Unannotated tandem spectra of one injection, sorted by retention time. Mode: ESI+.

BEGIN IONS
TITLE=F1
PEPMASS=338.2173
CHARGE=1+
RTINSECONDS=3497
111.004 100
123.077 80
57.054 70
256.112 70
73.006 65
86.993 65
214.955 63
221.979 58
320.267 56
301.242 49
268.937 45
68.893 44
113.141 43
296.291 37
95.033 35
209.998 35
243.207 34
111.973 32
END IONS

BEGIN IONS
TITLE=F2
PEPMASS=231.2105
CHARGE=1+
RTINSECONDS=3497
213.062 100
132.957 90
161.054 86
147.034 83
54.906 79
123.008 72
184.945 70
57.077 68
189.059 66
121.049 57
109.138 53
95.132 53
107.114 45
69.065 42
167.016 41
125.116 38
128.933 38
202.980 38
END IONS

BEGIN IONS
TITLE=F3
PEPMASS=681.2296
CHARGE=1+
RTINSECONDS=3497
225.029 100
299.055 87
239.042 67
226.958 38
221.280 37
294.965 26
537.035 25
255.999 25
166.920 23
132.900 23
597.334 19
435.422 18
323.308 17
520.741 15
450.416 14
408.000 12
148.988 12
584.080 12
END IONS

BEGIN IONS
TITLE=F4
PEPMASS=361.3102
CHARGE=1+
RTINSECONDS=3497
128.938 100
343.184 82
56.901 57
98.944 54
184.930 51
163.070 47
303.280 42
197.125 37
147.061 35
85.032 31
245.055 29
319.248 29
301.241 29
123.075 25
163.863 23
233.287 23
70.016 22
136.895 21
END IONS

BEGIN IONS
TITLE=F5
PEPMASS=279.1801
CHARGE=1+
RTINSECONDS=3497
266.946 100
73.053 71
264.938 55
90.991 53
57.036 35
151.004 32
149.042 21
149.851 17
263.239 15
71.052 14
239.064 13
211.040 11
137.105 11
81.078 10
224.969 10
69.046 10
99.075 10
146.955 9
END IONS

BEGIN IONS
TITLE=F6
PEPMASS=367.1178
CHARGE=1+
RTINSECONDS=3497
101.086 100
58.950 29
244.080 25
227.050 20
225.990 17
84.934 14
102.930 10
245.143 10
273.100 7
244.799 7
332.862 7
139.101 6
159.012 6
169.962 5
151.130 5
69.023 5
224.041 5
321.986 4
END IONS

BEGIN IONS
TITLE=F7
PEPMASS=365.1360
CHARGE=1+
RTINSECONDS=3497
329.259 100
347.271 87
179.115 69
305.003 66
58.991 63
56.893 55
265.208 53
280.748 53
219.171 47
85.022 46
332.892 45
71.048 43
241.975 43
81.002 39
335.097 39
346.927 38
336.955 36
98.915 35
END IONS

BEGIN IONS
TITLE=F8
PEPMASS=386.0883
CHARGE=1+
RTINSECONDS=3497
226.035 100
245.103 91
219.004 89
225.020 66
262.994 48
240.045 47
238.981 46
222.140 34
221.110 28
167.032 27
90.949 24
162.932 20
98.976 20
299.986 18
216.986 17
73.001 17
228.025 16
145.021 16
END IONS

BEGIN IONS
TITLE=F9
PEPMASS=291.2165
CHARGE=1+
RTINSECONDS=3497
56.900 100
94.923 31
196.983 30
120.956 29
178.932 26
231.092 22
218.914 22
109.057 21
272.861 19
114.990 19
219.966 18
105.059 18
213.107 17
137.125 15
200.858 15
170.986 14
176.927 14
224.813 14
END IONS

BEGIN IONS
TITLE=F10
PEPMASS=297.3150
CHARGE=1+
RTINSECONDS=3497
226.997 100
54.917 30
91.115 24
81.021 22
56.965 21
69.068 19
224.897 17
225.243 17
282.968 16
72.983 14
228.958 13
111.047 11
70.985 10
83.108 8
226.108 8
280.993 8
225.800 7
123.000 7
END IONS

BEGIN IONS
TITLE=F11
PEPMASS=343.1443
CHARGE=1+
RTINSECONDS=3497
163.015 100
73.062 98
343.147 84
91.069 80
220.006 72
202.084 64
104.988 60
326.823 39
143.112 23
99.037 20
100.017 17
56.990 16
74.926 16
114.941 11
269.088 11
325.059 10
84.983 9
146.962 9
END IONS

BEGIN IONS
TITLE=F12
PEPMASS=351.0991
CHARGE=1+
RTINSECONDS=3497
100.975 100
228.149 96
58.924 20
231.088 18
98.984 16
291.195 15
227.813 13
142.088 11
71.000 11
295.096 11
237.065 10
183.123 10
171.088 9
274.834 9
308.793 9
323.047 7
84.871 7
200.098 7
END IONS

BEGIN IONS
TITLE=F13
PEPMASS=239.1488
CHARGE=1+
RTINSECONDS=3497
56.902 100
185.131 91
109.118 77
68.950 75
156.911 68
71.036 66
223.083 62
83.070 58
97.104 56
54.989 41
124.937 39
111.101 38
121.105 35
95.006 34
159.014 33
140.999 31
93.117 31
118.987 31
END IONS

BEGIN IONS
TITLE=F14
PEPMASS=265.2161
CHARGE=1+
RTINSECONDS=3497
177.142 100
56.956 66
224.014 54
247.013 54
59.017 50
205.119 49
148.904 38
72.881 35
158.971 34
134.990 29
145.036 29
222.883 27
105.006 24
237.073 24
189.099 23
120.961 23
109.100 23
70.974 23
END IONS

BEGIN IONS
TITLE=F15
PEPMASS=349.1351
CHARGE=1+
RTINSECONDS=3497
147.029 100
228.995 85
57.026 32
148.843 25
99.033 18
321.127 14
261.257 11
118.943 10
202.066 8
260.836 8
198.841 7
110.949 7
76.055 6
331.150 6
101.942 6
332.264 6
175.112 5
224.951 5
END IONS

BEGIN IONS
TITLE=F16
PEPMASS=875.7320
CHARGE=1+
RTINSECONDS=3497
449.432 100
448.977 14
459.509 11
730.744 10
511.500 6
337.310 6
381.029 5
256.992 5
249.108 5
677.977 4
813.576 4
272.130 4
523.810 4
378.978 4
158.933 4
579.787 4
116.977 4
689.624 4
END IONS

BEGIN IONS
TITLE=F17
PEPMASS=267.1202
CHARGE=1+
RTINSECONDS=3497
98.955 100
249.029 84
56.970 72
85.020 58
244.147 54
110.971 48
68.978 47
54.963 40
109.024 33
123.081 31
158.990 29
95.075 28
137.096 28
83.054 24
81.101 24
113.042 21
150.959 21
174.997 21
END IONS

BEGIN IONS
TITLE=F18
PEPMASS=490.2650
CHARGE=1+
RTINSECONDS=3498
99.004 100
419.850 68
420.328 25
132.967 24
379.822 21
401.890 18
200.096 16
374.827 15
248.136 13
307.913 13
365.876 13
338.051 13
412.166 13
428.080 12
344.029 12
186.119 11
305.174 11
149.143 11
END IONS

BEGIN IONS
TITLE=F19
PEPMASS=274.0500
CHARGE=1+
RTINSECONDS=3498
201.962 100
219.961 52
113.046 33
256.237 29
257.192 27
99.043 26
132.968 24
86.094 19
69.013 19
211.103 17
83.094 17
122.017 16
78.975 15
193.064 15
121.132 15
200.058 14
71.960 13
100.138 13
END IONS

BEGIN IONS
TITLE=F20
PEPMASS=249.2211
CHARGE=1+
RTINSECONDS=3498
193.170 100
161.094 62
118.100 52
56.897 49
58.915 38
86.012 31
160.063 26
175.135 22
133.089 19
123.032 16
121.085 15
213.068 14
146.939 14
148.965 13
136.929 13
141.974 13
203.042 13
165.117 12
END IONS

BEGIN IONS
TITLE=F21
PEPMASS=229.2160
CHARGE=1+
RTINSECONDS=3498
100.111 100
108.086 22
69.024 19
115.036 12
114.060 11
54.948 9
87.984 9
150.975 9
95.041 7
73.018 4
123.037 4
96.970 4
104.986 4
56.933 3
100.913 3
111.018 3
147.052 3
141.116 2
END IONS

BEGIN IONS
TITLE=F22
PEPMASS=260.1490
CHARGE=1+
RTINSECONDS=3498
113.082 100
215.955 13
107.132 11
56.992 11
133.021 9
207.246 8
242.929 8
213.002 8
205.950 8
119.127 8
99.026 7
242.055 7
159.903 6
179.161 6
70.992 6
175.098 6
123.099 6
83.911 5
END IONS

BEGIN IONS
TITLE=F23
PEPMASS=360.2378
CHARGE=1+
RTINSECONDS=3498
99.015 100
163.113 91
101.054 35
100.132 30
142.168 28
104.983 20
54.955 19
115.053 19
91.091 12
185.133 12
270.915 11
68.908 9
88.025 8
183.145 8
56.961 8
197.092 6
74.061 6
215.777 6
END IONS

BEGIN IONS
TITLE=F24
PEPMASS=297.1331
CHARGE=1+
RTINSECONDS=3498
228.126 100
283.922 62
226.194 60
72.958 49
226.785 45
56.953 41
227.178 36
98.114 31
91.022 27
281.979 25
85.033 22
74.053 18
84.085 17
98.936 16
89.106 15
230.968 14
68.972 14
238.125 13
END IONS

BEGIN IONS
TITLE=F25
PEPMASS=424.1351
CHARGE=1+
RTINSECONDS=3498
99.119 100
100.038 55
406.669 45
353.095 34
166.996 31
210.123 28
326.973 27
363.375 27
281.122 27
164.919 23
340.064 23
120.955 23
301.266 23
155.088 23
56.988 22
59.030 20
337.047 19
407.408 18
END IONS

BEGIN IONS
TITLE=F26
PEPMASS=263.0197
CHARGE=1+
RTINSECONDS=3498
222.002 100
204.002 47
220.169 21
101.114 14
217.757 11
246.118 10
161.948 9
206.201 9
84.107 7
160.893 6
146.027 6
235.870 6
113.050 6
207.889 5
150.087 5
219.073 4
178.966 4
137.008 4
END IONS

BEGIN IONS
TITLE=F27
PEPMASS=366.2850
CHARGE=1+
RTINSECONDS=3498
243.966 100
226.001 40
58.953 22
84.953 18
56.992 13
307.055 8
71.065 6
349.184 6
251.218 5
100.986 4
243.255 4
109.064 4
102.951 4
69.011 4
195.965 4
119.091 4
177.033 3
80.891 3
END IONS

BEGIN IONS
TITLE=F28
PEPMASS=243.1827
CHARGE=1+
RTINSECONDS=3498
112.974 100
54.968 91
56.937 76
116.911 61
120.928 58
173.101 54
85.045 51
225.192 51
142.989 49
197.146 44
159.035 43
108.989 40
102.117 39
95.028 37
148.890 37
165.206 33
217.051 30
169.125 29
END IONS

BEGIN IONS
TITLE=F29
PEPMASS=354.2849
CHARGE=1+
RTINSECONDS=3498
86.959 100
58.994 43
88.004 33
103.075 26
99.021 20
56.969 18
101.126 14
117.118 10
318.268 10
337.246 9
336.132 9
85.097 8
98.027 8
294.858 8
217.128 8
332.859 8
141.964 7
308.196 7
END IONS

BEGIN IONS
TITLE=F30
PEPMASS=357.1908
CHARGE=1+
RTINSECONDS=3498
99.059 100
100.004 43
270.140 23
73.018 8
54.941 7
176.952 6
91.000 6
341.219 4
340.864 3
80.999 2
74.942 2
55.899 2
269.178 2
128.904 2
324.984 2
226.054 2
119.070 2
225.230 2
END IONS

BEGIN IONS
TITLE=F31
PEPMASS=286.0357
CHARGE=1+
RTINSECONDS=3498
162.961 100
219.097 84
216.976 39
145.107 37
160.984 34
56.952 27
245.082 25
269.836 22
86.045 15
263.085 15
171.026 12
233.019 12
139.055 12
70.939 11
243.813 11
84.921 11
172.895 10
94.932 10
END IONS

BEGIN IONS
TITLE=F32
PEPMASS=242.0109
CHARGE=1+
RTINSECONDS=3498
157.908 100
214.002 26
175.823 25
88.067 24
216.228 23
126.118 21
159.991 21
56.992 18
54.953 18
197.944 15
114.065 14
153.950 14
215.901 12
196.049 10
105.003 9
123.163 9
111.995 8
168.044 7
END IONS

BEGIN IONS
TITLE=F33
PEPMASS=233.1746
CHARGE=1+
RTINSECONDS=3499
57.008 100
58.919 97
219.111 83
215.010 75
162.911 71
159.070 62
176.973 57
144.962 45
68.944 45
149.060 43
109.033 39
95.076 37
173.010 34
81.064 32
121.137 31
133.063 31
101.114 31
161.121 30
END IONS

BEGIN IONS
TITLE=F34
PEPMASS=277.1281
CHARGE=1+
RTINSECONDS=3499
235.169 100
157.056 35
158.900 25
56.961 19
171.116 16
123.155 16
217.215 12
220.951 11
164.884 10
161.035 10
119.099 10
95.083 8
183.141 8
129.050 8
259.293 8
100.081 8
99.073 8
176.909 7
END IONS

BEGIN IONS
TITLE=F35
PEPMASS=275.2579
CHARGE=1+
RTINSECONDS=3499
257.134 100
57.005 98
135.112 84
215.245 74
149.140 72
121.075 63
97.108 49
105.019 48
218.964 39
147.021 37
213.128 36
94.866 34
197.048 34
66.952 33
184.885 32
100.982 32
162.990 31
93.031 27
END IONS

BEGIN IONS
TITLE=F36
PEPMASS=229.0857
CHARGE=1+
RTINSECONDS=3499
100.046 100
68.987 13
108.036 11
114.152 9
54.951 6
115.032 6
95.059 4
151.042 4
83.012 4
88.053 3
201.012 3
109.147 2
73.053 2
187.104 2
67.010 2
211.148 2
141.995 2
147.064 1
END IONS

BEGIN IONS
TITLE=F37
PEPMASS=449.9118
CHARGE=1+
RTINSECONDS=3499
98.917 100
208.927 72
354.896 65
72.970 51
74.930 40
355.290 29
320.843 27
362.146 26
432.996 25
322.923 24
79.987 23
414.948 21
134.958 17
210.756 17
319.771 17
321.166 16
314.385 15
271.221 15
END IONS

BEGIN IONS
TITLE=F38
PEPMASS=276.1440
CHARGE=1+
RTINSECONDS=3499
98.932 100
204.030 55
221.942 48
123.145 18
54.972 17
94.984 17
223.076 16
170.949 14
93.016 14
72.891 12
135.055 11
69.040 10
96.984 9
83.026 9
71.075 8
133.030 7
221.109 6
128.970 6
END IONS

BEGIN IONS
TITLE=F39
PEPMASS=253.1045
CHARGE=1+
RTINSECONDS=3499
98.960 100
253.103 87
196.996 78
141.047 65
123.095 48
229.032 32
95.002 30
178.987 27
207.112 26
97.028 23
68.926 22
58.989 22
85.055 21
109.139 21
119.091 20
71.047 19
235.136 19
225.115 19
END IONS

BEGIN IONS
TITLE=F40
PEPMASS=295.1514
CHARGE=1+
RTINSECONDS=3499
225.026 100
73.015 23
91.087 23
227.028 16
57.087 3
59.018 2
229.106 2
69.046 1
END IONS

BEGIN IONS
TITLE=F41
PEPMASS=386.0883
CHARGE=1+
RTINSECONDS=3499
129.009 100
110.990 64
147.157 45
101.040 35
70.947 22
228.226 17
225.034 14
284.853 11
149.967 11
247.184 11
354.908 10
240.767 10
56.973 10
355.316 10
284.089 10
91.003 9
167.984 9
227.226 9
END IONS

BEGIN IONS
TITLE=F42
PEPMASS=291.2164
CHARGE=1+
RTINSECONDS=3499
56.981 100
110.137 93
121.052 92
142.151 90
85.095 81
89.039 79
166.218 77
233.243 70
59.900 61
101.033 60
155.025 49
57.972 45
106.074 43
79.114 41
169.121 41
227.832 40
223.928 40
274.958 39
END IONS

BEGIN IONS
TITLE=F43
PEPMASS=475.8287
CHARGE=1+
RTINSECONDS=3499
239.066 100
221.064 91
225.040 89
299.045 88
369.132 86
295.072 85
167.092 51
148.982 48
281.103 15
73.029 15
313.041 14
354.985 13
227.027 13
91.025 9
296.985 5
223.057 4
285.112 3
387.163 3
END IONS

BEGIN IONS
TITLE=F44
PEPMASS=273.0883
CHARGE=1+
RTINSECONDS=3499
255.083 100
218.907 36
56.949 29
69.071 27
95.118 24
83.018 22
227.173 22
121.120 21
123.106 20
215.072 20
174.936 20
135.117 18
147.115 18
107.051 16
245.047 16
137.168 16
203.259 15
191.057 14
END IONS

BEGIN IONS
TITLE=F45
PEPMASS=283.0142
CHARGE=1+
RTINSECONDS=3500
142.028 100
87.981 36
54.938 10
210.961 1
END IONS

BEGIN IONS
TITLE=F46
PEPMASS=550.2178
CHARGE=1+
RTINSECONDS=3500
239.099 100
221.049 87
226.989 87
298.236 72
241.034 71
240.012 71
301.049 67
222.067 65
223.110 62
225.918 59
296.176 55
297.048 54
225.128 45
370.956 42
241.972 36
299.975 30
166.988 28
224.276 27
END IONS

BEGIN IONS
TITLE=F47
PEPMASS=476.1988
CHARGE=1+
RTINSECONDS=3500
227.048 100
298.227 50
372.428 40
239.977 37
242.043 35
239.056 34
371.999 34
296.141 33
149.034 32
222.007 32
301.967 32
240.910 31
241.263 29
226.239 28
167.075 27
299.869 25
72.878 25
299.026 24
END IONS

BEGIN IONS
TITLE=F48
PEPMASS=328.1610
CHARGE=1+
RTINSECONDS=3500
239.105 100
221.057 75
99.000 30
224.978 29
233.968 13
154.094 10
72.942 7
272.238 5
227.029 5
223.096 5
152.991 5
232.959 5
109.020 5
245.922 4
91.073 4
143.011 4
110.953 3
164.024 3
END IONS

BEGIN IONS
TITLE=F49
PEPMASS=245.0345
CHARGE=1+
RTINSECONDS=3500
162.958 100
160.922 54
216.953 47
144.962 47
221.985 41
83.089 24
203.989 21
83.972 19
85.999 18
178.939 18
54.986 16
99.053 16
219.139 12
55.997 10
218.780 10
227.236 9
114.029 9
161.925 8
END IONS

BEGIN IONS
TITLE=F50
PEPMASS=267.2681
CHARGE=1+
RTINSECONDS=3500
84.987 100
249.093 99
56.934 89
244.071 74
98.963 57
109.118 52
83.016 52
123.005 48
137.091 39
71.016 39
81.117 37
172.903 35
69.010 35
97.069 34
95.110 33
146.968 28
159.061 28
138.976 28
END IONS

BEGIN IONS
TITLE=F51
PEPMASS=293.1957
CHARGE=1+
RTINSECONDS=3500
225.035 100
90.939 22
72.965 22
226.989 17
229.013 2
56.906 2
104.967 1
123.026 1
277.104 1
75.025 1
END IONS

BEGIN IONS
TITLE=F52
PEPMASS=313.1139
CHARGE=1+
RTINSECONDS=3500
225.100 100
91.087 94
54.896 85
92.021 52
81.087 45
149.011 44
149.936 31
99.060 15
57.000 6
79.021 5
152.979 4
100.062 4
226.143 3
72.987 3
242.012 2
225.798 2
84.952 2
111.046 2
END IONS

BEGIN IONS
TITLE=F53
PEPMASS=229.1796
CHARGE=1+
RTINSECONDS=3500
100.107 100
69.000 15
108.080 15
114.029 11
115.027 8
88.016 7
54.929 5
82.981 4
109.028 4
97.058 3
95.101 3
151.064 3
105.069 3
72.977 2
111.079 2
100.938 2
211.158 2
57.035 2
END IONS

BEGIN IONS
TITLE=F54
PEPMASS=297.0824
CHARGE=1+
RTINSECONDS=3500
227.958 100
73.013 84
98.967 81
227.172 69
56.906 64
54.979 59
225.989 55
91.018 53
284.018 49
282.078 49
97.090 36
280.000 35
81.004 35
93.111 33
225.049 29
87.024 27
82.915 26
186.049 26
END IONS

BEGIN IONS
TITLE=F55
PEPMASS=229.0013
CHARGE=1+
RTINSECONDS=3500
100.000 100
101.027 99
147.950 48
156.142 39
202.054 31
184.095 30
211.986 28
107.928 28
88.940 28
69.069 26
109.023 25
194.950 25
54.972 23
56.952 19
123.063 18
71.082 18
69.968 17
115.110 15
END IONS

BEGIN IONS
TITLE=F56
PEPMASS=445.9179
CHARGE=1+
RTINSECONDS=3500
359.985 100
99.017 70
359.006 26
73.042 22
90.911 17
342.029 15
166.977 11
149.012 9
429.893 8
325.991 7
167.987 7
74.007 6
150.082 6
269.071 4
341.084 4
208.983 4
343.843 3
324.966 3
END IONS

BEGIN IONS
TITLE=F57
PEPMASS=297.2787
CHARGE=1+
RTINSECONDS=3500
226.978 100
225.052 48
229.076 35
73.008 35
226.063 31
91.025 29
56.889 22
81.077 19
282.902 18
69.015 14
111.011 13
83.025 12
281.181 11
92.982 11
71.011 10
121.080 9
74.948 8
279.087 8
END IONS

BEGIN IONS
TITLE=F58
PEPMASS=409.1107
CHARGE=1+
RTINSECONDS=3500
228.934 100
272.073 93
229.964 52
270.997 44
349.946 23
393.238 14
371.454 13
136.117 13
86.901 12
342.807 12
112.066 12
364.840 11
193.191 10
290.159 10
146.881 9
101.108 9
231.771 9
250.076 8
END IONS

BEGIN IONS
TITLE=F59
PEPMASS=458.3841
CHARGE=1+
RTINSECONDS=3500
203.094 100
127.021 69
334.401 34
216.848 32
430.440 27
412.437 23
185.051 22
88.037 22
414.050 20
108.998 20
385.308 17
181.058 16
216.103 15
379.172 13
153.123 13
196.201 12
301.175 12
298.109 12
END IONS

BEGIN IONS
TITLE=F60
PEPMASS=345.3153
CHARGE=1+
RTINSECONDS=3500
222.035 100
204.019 25
255.071 5
328.132 5
327.153 4
90.941 4
168.995 4
215.033 3
81.098 3
299.369 3
98.989 2
154.923 2
209.004 2
173.162 2
123.119 2
275.269 2
102.137 2
283.192 2
END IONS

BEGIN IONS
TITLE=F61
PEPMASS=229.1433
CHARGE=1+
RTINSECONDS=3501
100.106 100
108.050 19
69.015 15
114.043 11
54.910 9
115.048 8
88.045 8
57.004 5
151.073 4
97.011 4
142.139 4
201.020 3
182.966 3
211.130 2
109.068 2
70.986 2
169.147 2
101.087 2
END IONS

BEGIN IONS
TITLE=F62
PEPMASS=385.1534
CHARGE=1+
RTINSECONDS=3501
227.021 100
225.030 53
226.086 44
223.154 40
161.890 34
245.936 32
228.946 28
297.192 28
220.951 24
148.855 24
166.987 22
91.077 19
241.067 18
73.017 18
301.158 18
217.973 17
298.115 15
298.809 13
END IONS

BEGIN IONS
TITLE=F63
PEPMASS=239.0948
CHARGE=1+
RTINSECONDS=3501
222.188 100
73.046 76
221.808 39
184.077 32
90.978 24
72.095 20
157.982 20
56.901 19
58.940 18
223.224 17
123.125 16
91.987 16
84.089 14
156.075 14
211.145 13
81.023 13
109.086 12
129.093 11
END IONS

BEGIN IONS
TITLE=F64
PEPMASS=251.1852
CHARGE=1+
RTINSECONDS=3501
235.113 100
58.893 99
56.916 78
196.104 69
59.946 51
101.033 37
224.146 30
234.226 28
191.149 26
149.007 23
135.079 21
200.884 21
192.887 20
97.033 19
95.023 18
99.105 17
123.145 16
121.102 15
END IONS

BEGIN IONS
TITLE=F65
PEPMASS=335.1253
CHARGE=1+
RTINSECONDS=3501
308.130 100
149.007 94
99.987 80
56.942 79
300.893 75
182.965 63
275.202 62
121.002 61
83.112 58
203.102 49
174.207 45
241.089 45
89.031 44
58.047 44
187.039 41
301.235 40
151.149 39
149.934 38
END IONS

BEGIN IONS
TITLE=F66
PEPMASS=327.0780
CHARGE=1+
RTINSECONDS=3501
238.986 100
221.000 69
225.051 39
99.049 32
91.108 10
251.992 8
72.899 7
109.008 7
310.172 6
250.823 6
234.062 6
154.059 6
226.953 6
122.947 5
150.951 4
68.940 4
56.942 4
230.134 4
END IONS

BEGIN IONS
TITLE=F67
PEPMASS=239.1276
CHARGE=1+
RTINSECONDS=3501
221.086 100
91.041 58
105.031 27
89.033 27
56.966 17
95.043 14
109.085 13
133.088 12
58.893 11
136.999 10
168.984 9
182.889 9
210.928 9
68.989 9
123.106 9
119.111 8
92.974 7
80.997 7
END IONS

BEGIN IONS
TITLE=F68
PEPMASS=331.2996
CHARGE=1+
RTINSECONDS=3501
99.017 100
90.973 12
313.244 11
270.990 11
81.076 8
107.967 8
95.084 8
92.109 7
117.017 7
229.059 7
282.203 6
149.171 6
171.079 6
224.005 6
129.102 6
150.051 5
175.034 5
259.015 5
END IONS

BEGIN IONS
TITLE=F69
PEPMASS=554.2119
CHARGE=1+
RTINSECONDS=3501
223.021 100
241.130 93
371.159 60
373.102 53
301.036 52
239.063 45
240.254 41
221.038 36
242.034 33
354.958 33
166.848 28
151.000 23
284.947 23
227.210 19
243.026 18
167.917 18
90.966 18
303.064 17
END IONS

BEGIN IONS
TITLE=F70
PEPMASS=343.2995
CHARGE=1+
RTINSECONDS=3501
163.047 100
105.081 50
72.999 48
91.004 41
220.153 38
202.081 22
327.023 22
243.210 18
101.121 17
56.902 16
98.960 12
325.220 10
75.042 9
97.081 9
123.093 9
81.101 8
85.022 8
99.882 8
END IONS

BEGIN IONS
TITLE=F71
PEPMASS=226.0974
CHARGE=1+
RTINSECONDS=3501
54.938 100
83.045 48
73.038 20
209.091 4
57.027 3
68.949 3
121.072 3
107.052 3
85.024 3
109.065 3
123.110 2
153.028 2
170.956 2
97.084 2
120.053 2
81.036 2
149.113 2
111.008 2
END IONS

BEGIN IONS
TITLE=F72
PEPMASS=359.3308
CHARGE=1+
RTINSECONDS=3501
99.056 100
99.977 38
270.175 18
91.039 6
225.961 5
269.068 4
206.917 4
72.954 3
342.158 3
177.191 3
324.984 3
340.998 3
341.312 3
345.007 2
193.193 2
129.006 2
56.937 2
165.145 2
END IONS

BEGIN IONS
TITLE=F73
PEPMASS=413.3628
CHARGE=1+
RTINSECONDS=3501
57.010 100
301.142 96
84.934 59
147.019 52
210.232 51
366.979 50
129.050 44
101.094 42
255.266 40
149.155 36
55.023 36
170.987 30
202.994 29
395.310 28
182.064 26
394.970 26
97.064 26
68.968 25
END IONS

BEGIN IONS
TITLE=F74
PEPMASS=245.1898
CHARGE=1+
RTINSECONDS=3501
162.949 100
144.986 53
160.962 43
217.038 36
222.095 32
204.134 20
219.056 16
84.073 15
54.948 15
83.116 12
178.957 11
133.081 11
162.110 10
158.973 9
98.975 8
214.978 7
85.979 6
121.069 6
END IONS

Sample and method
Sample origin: Homo sapiens
Acquired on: Orbitrap Eclipse
Sample: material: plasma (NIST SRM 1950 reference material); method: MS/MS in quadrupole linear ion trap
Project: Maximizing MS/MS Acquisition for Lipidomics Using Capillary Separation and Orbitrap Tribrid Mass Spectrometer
